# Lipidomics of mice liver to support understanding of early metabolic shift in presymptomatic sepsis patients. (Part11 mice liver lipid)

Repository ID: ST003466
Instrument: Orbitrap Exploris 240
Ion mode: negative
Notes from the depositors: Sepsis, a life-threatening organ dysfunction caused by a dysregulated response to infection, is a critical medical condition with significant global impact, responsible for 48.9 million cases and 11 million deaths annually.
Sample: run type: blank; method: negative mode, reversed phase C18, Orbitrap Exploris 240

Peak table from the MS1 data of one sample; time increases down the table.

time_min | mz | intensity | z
15.51 | 873.611 | 3.5e4 | -
15.52 | 785.701 | 4.8e4 | -
15.52 | 781.686 | 3.3e4 | -
15.52 | 344.135 | 2.9e4 | -
15.52 | 840.787 | 2.8e4 | -
15.52 | 699.807 | 2.6e4 | -
15.52 | 579.814 | 2.5e4 | -
15.53 | 502.850 | 3.7e4 | -
15.53 | 428.845 | 2.5e4 | -
15.53 | 808.834 | 2.4e4 | -
15.54 | 653.814 | 3.4e4 | -
15.54 | 384.875 | 3.4e4 | -
15.54 | 552.856 | 3.0e4 | -
15.54 | 718.787 | 2.7e4 | -
15.56 | 772.799 | 3.6e4 | -
15.56 | 355.100 | 2.5e4 | -
15.57 | 507.294 | 3.5e4 | -
15.57 | 626.796 | 3.3e4 | -
15.58 | 720.789 | 3.3e4 | -
15.58 | 798.806 | 2.8e4 | -
15.58 | 264.934 | 2.6e4 | -
15.58 | 694.782 | 2.5e4 | -
15.59 | 222.028 | 2.6e4 | -
15.59 | 850.817 | 2.6e4 | -
15.60 | 243.947 | 2.8e4 | -
15.60 | 584.814 | 2.6e4 | -
15.61 | 303.939 | 3.6e4 | -
15.61 | 632.807 | 3.3e4 | -
15.61 | 365.140 | 3.1e4 | -
15.61 | 201.941 | 2.4e4 | -
15.62 | 358.860 | 5.0e4 | -
15.62 | 394.853 | 3.1e4 | -
15.63 | 750.806 | 2.9e4 | -
15.63 | 700.794 | 2.9e4 | -
15.63 | 648.852 | 2.7e4 | -
15.63 | 231.917 | 2.6e4 | -
15.64 | 875.588 | 4.2e4 | -
15.64 | 710.823 | 3.6e4 | -
15.64 | 453.926 | 2.5e4 | -
15.65 | 286.922 | 3.3e4 | -
15.65 | 768.784 | 3.1e4 | -
15.65 | 646.787 | 2.6e4 | -
15.65 | 614.897 | 2.6e4 | -
15.67 | 355.158 | 2.8e4 | -
15.67 | 689.847 | 2.7e4 | -
15.68 | 860.776 | 4.1e4 | -
15.68 | 218.934 | 3.4e4 | -
15.68 | 227.492 | 2.6e4 | -
15.68 | 793.803 | 2.6e4 | -
15.69 | 620.844 | 3.5e4 | -
15.69 | 496.833 | 3.5e4 | -
15.69 | 731.832 | 2.9e4 | -
15.69 | 760.835 | 2.8e4 | -
15.69 | 631.819 | 2.7e4 | -
15.69 | 796.799 | 2.4e4 | -
15.70 | 618.844 | 2.6e4 | -
15.70 | 490.823 | 2.5e4 | -
15.71 | 766.785 | 4.7e4 | -
15.71 | 782.722 | 4.4e4 | -
15.71 | 772.799 | 4.0e4 | -
15.71 | 643.850 | 3.0e4 | -
15.71 | 589.900 | 2.5e4 | -
15.72 | 312.875 | 3.5e4 | -
15.72 | 309.174 | 3.1e4 | -
15.73 | 806.626 | 5.6e4 | -
15.73 | 596.839 | 2.8e4 | -
15.73 | 902.757 | 2.8e4 | -
15.74 | 340.203 | 3.4e4 | -
15.75 | 919.707 | 3.8e4 | -
15.75 | 592.838 | 3.1e4 | -
15.75 | 315.041 | 2.6e4 | -
15.76 | 231.918 | 3.0e4 | -
15.76 | 205.988 | 2.7e4 | -
15.78 | 520.838 | 3.5e4 | -
15.78 | 605.845 | 3.4e4 | -
15.78 | 271.921 | 2.7e4 | -
15.78 | 242.898 | 2.6e4 | -
15.78 | 546.908 | 2.5e4 | -
15.79 | 227.496 | 3.0e4 | -
15.79 | 507.294 | 2.5e4 | -
15.80 | 724.802 | 5.6e4 | -
15.80 | 334.940 | 3.3e4 | -
15.80 | 537.858 | 2.7e4 | -
15.80 | 563.835 | 2.7e4 | -
15.81 | 638.827 | 4.4e4 | -
15.81 | 653.815 | 3.4e4 | -
15.81 | 461.116 | 2.8e4 | -
15.82 | 912.788 | 3.5e4 | -
15.82 | 350.928 | 2.6e4 | -
15.82 | 782.763 | 2.5e4 | -
15.82 | 673.833 | 2.5e4 | -
15.82 | 721.800 | 2.5e4 | -
15.83 | 396.891 | 3.5e4 | -
15.83 | 575.862 | 2.8e4 | -
15.83 | 469.870 | 2.5e4 | -
15.83 | 740.778 | 2.5e4 | -
15.84 | 840.788 | 3.5e4 | -
15.84 | 866.793 | 3.2e4 | -
15.84 | 379.920 | 2.6e4 | -
15.84 | 495.848 | 2.5e4 | -
